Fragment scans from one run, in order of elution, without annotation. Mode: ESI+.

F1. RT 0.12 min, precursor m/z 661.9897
"Mass","I(rel) [%]"
"158.9645","9"
"309.1999","9"
"360.9391","9"
"398.2552","9"
"434.8740","10"
"452.8213","8"
"520.7722","8"
"622.0283","100"
"623.0219","10"
"659.9821","33"

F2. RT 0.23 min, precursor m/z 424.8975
"Mass","I(rel) [%]"
"80.9481","8"
"90.9776","27"
"96.9208","15"
"158.9633","14"
"218.9213","36"
"220.9359","71"
"226.9524","44"
"232.8979","27"
"288.9225","100"
"302.9368","23"

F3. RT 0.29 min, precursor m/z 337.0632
"Mass","I(rel) [%]"
"175.0492","3"
"203.0786","3"
"204.0241","15"
"204.0822","2"
"217.0567","3"
"221.0877","4"
"233.0513","3"
"279.0584","12"
"280.0605","2"
"337.0635","100"

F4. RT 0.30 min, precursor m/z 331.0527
"Mass","I(rel) [%]"
"125.1113","3"
"181.0644","5"
"225.0539","7"
"243.0659","15"
"244.0709","4"
"261.0814","5"
"269.0442","3"
"287.0579","20"
"305.0670","13"
"331.0533","100"

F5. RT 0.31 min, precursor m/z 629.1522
"Mass","I(rel) [%]"
"315.0812","15"
"337.0627","100"
"338.0665","12"
"629.1519","10"

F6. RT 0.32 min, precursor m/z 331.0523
"Mass","I(rel) [%]"
"183.0442","5"
"201.0555","7"
"207.0474","9"
"213.0581","5"
"225.0559","12"
"243.0664","15"
"269.0406","7"
"287.0577","23"
"305.0734","15"
"331.0523","100"

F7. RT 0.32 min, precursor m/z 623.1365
"Mass","I(rel) [%]"
"269.0455","7"
"287.0568","23"
"305.0645","8"
"331.0493","100"
"332.0505","17"
"349.0565","15"
"477.9885","8"
"540.0083","22"
"558.0208","9"
"623.1346","52"

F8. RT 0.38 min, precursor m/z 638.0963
"Mass","I(rel) [%]"
"160.0579","20"
"261.0211","5"
"265.1461","8"
"293.0989","100"
"294.0803","6"
"294.1049","20"
"295.0908","5"
"315.0794","8"
"347.0154","7"
"421.0493","6"

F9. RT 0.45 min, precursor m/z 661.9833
"Mass","I(rel) [%]"
"315.0804","100"
"316.0834","11"
"368.9962","14"
"456.0226","11"
"462.8627","9"
"536.8940","10"
"540.0067","20"
"550.0452","10"
"558.0275","9"
"622.0229","82"

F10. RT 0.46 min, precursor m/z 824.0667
"Mass","I(rel) [%]"
"315.0804","18"
"353.0415","10"
"543.0400","10"
"544.8353","11"
"616.0275","10"
"628.9344","12"
"644.0075","100"
"644.9949","14"
"681.0664","10"
"744.5505","11"

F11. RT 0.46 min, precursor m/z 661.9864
"Mass","I(rel) [%]"
"315.0750","56"
"326.3203","11"
"441.1140","9"
"470.0541","9"
"537.4974","10"
"540.0154","10"
"546.0617","11"
"622.0319","100"
"659.9466","13"
"659.9938","46"

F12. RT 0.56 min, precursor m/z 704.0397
"Mass","I(rel) [%]"
"147.0042","6"
"175.1207","8"
"189.0438","6"
"361.0191","9"
"540.4916","8"
"643.9493","12"
"644.0146","100"
"645.0203","27"
"656.7343","6"
"704.0483","7"

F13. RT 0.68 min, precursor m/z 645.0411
"Mass","I(rel) [%]"
"135.0044","19"
"454.2377","14"
"508.7552","14"
"544.9821","22"
"551.8619","24"
"561.4593","21"
"571.3355","19"
"587.9626","15"
"606.6984","13"
"645.0451","100"

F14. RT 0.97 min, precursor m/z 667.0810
"Mass","I(rel) [%]"
"229.9216","7"
"294.8833","7"
"332.9637","12"
"496.0092","10"
"504.7763","9"
"541.0132","8"
"621.9472","12"
"622.0295","100"
"622.1765","8"
"623.0307","23"

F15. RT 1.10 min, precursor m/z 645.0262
"Mass","I(rel) [%]"
"147.0004","72"
"222.9073","90"
"265.2896","79"
"357.1154","82"
"408.9792","69"
"464.9862","59"
"492.9525","59"
"504.8789","62"
"566.6889","74"
"590.3456","100"

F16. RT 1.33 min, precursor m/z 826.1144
"Mass","I(rel) [%]"
"188.0717","28"
"205.1011","13"
"249.0659","13"
"312.0258","7"
"356.9562","6"
"476.8774","6"
"622.0336","100"
"623.0389","16"
"693.7588","8"
"790.2888","9"

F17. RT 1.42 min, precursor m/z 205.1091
"Mass","I(rel) [%]"
"118.0655","8"
"132.0826","4"
"144.0835","9"
"146.0607","32"
"147.0637","4"
"159.0947","7"
"188.0721","100"
"189.0757","11"

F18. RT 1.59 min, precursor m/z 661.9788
"Mass","I(rel) [%]"
"175.0341","8"
"245.0409","10"
"405.1929","8"
"518.8338","10"
"542.0034","17"
"557.9935","12"
"572.9690","5"
"616.8135","12"
"622.0352","100"
"659.9803","37"

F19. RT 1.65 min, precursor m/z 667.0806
"Mass","I(rel) [%]"
"266.9829","7"
"275.0701","8"
"393.9808","6"
"477.9998","6"
"499.9719","7"
"529.8758","12"
"540.0001","8"
"622.0294","100"
"623.0256","20"
"624.0349","12"

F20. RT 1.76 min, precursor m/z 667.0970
"Mass","I(rel) [%]"
"119.0543","7"
"372.7895","7"
"428.3500","8"
"467.9631","13"
"477.9955","7"
"507.8830","10"
"564.2853","12"
"614.7274","7"
"622.0302","100"
"623.0309","52"

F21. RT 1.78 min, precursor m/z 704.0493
"Mass","I(rel) [%]"
"158.9655","3"
"486.8000","4"
"564.7444","5"
"644.0097","100"
"644.7486","3"
"645.0282","13"
"646.0120","11"

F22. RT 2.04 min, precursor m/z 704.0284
"Mass","I(rel) [%]"
"144.0690","5"
"355.3063","5"
"403.8121","4"
"474.9270","4"
"562.6974","4"
"610.9615","4"
"643.7202","6"
"644.0131","100"
"645.0113","17"
"646.0133","12"

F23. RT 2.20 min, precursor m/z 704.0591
"Mass","I(rel) [%]"
"143.0532","4"
"271.9878","4"
"404.8591","4"
"486.8484","4"
"493.9136","4"
"640.7767","4"
"643.9344","6"
"644.0107","100"
"645.0116","24"
"646.0228","10"

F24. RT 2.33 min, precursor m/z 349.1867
"Mass","I(rel) [%]"
"209.9731","8"
"231.9980","9"
"236.9175","9"
"244.9145","9"
"249.0855","11"
"251.9369","7"
"349.1847","100"

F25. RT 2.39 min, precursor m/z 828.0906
"Mass","I(rel) [%]"
"188.0751","28"
"240.1382","30"
"257.1224","28"
"644.1288","30"
"662.3069","34"
"717.2108","34"
"774.4091","33"
"790.8985","32"
"819.1816","35"
"828.0914","100"

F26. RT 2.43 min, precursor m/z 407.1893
"Mass","I(rel) [%]"
"86.0976","5"
"140.0640","7"
"290.9850","5"
"295.0492","6"
"312.9214","5"
"321.2079","5"
"343.1168","6"
"349.1842","15"
"373.2528","4"
"407.1896","100"

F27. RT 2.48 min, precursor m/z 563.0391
"Mass","I(rel) [%]"
"232.9864","8"
"271.0339","14"
"293.0152","100"
"294.0179","23"
"302.9279","12"
"315.0062","8"
"316.0047","12"
"316.9998","9"
"492.9368","12"
"561.2650","8"

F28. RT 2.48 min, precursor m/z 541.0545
"Mass","I(rel) [%]"
"149.0287","9"
"156.0121","19"
"182.0771","10"
"271.0331","100"
"272.0384","17"
"348.6523","12"
"369.0748","10"
"406.7879","11"
"494.8717","9"
"519.0074","10"

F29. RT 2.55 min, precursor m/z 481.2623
"Mass","I(rel) [%]"
"85.1028","7"
"161.1053","5"
"206.9059","9"
"265.8206","8"
"298.9243","6"
"302.9341","9"
"375.9940","9"
"384.9520","7"
"479.2451","8"
"481.2617","100"

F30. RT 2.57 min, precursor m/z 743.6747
"Mass","I(rel) [%]"
"301.3311","13"
"452.7368","13"
"497.1950","15"
"507.2537","12"
"618.8073","14"
"647.8167","13"
"659.3444","13"
"680.8445","12"
"737.6790","14"
"743.6755","100"

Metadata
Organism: Homo sapiens
Acquired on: maXis
Study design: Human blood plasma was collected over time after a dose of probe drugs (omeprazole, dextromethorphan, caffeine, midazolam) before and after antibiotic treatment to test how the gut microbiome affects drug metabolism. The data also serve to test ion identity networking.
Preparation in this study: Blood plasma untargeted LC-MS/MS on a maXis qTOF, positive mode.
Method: LC-MS/MS positive mode maXis
Material: blood plasma
Clinical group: after antibiotics
Time: 030 min after dosing
Treatment: probe drugs (omeprazole, dextromethorphan, caffeine, midazolam)
Project: INN - Drug Metabolism Blood
MassIVE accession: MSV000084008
